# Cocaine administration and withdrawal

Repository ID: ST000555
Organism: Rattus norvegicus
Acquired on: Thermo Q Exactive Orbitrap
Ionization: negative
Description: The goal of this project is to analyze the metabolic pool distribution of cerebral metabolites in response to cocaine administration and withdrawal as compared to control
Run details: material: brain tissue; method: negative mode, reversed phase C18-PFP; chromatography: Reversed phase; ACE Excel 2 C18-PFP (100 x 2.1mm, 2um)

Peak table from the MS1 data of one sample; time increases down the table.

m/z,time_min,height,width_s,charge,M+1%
325.3,6.05,1.3e5,2,1,22
889.2,6.05,9.3e4,15,-,-
445.4,6.05,1.5e5,28,-,-
417.2,6.06,7.5e5,2,1,29
446.7,6.06,2.2e5,2,1,18
329.3,6.06,2.2e5,2,-,-
403.1,6.06,1.5e5,2,1,29
435.0,6.06,9.5e4,2,1,25
311.3,6.06,7.9e4,2,1,28
343.3,6.06,6.3e4,3,1,35
402.3,6.06,5.5e4,3,-,-
901.2,6.07,6.3e4,20,1,86
876.3,6.07,9.5e4,15,1,44
384.9,6.07,5.9e4,3,1,22
890.3,6.07,5.7e4,14,1,53
887.3,6.07,5.6e4,15,-,-
267.3,6.08,1.7e5,3,1,19
888.4,6.08,8.1e4,11,-,-
340.9,6.08,5.4e4,3,1,24
874.6,6.09,5.2e4,6,-,-
351.4,6.09,5.1e4,6,-,-
409.4,6.13,1.5e5,4,1,34
925.2,6.14,1.1e5,5,1,35
378.3,6.15,5.1e4,2,-,-
305.3,6.15,3.1e5,3,1,25
378.9,6.15,1.3e5,3,1,14
393.2,6.15,1.3e5,3,1,23
875.3,6.16,1.9e5,14,-,-
422.9,6.16,1.5e5,4,1,26
862.4,6.17,6.6e4,14,-,-
874.7,6.19,7.1e4,2,-,-
864.2,6.19,5.6e4,5,1,25
863.4,6.20,6.3e4,7,-,-
810.6,6.21,7.2e4,13,1,56
398.7,6.21,3.7e5,2,1,23
354.9,6.21,2.3e5,2,1,21
281.3,6.22,7.3e5,2,1,21
255.2,6.22,1.9e5,3,1,17
372.9,6.22,6.8e4,3,1,23
400.9,6.26,5.2e4,4,1,9
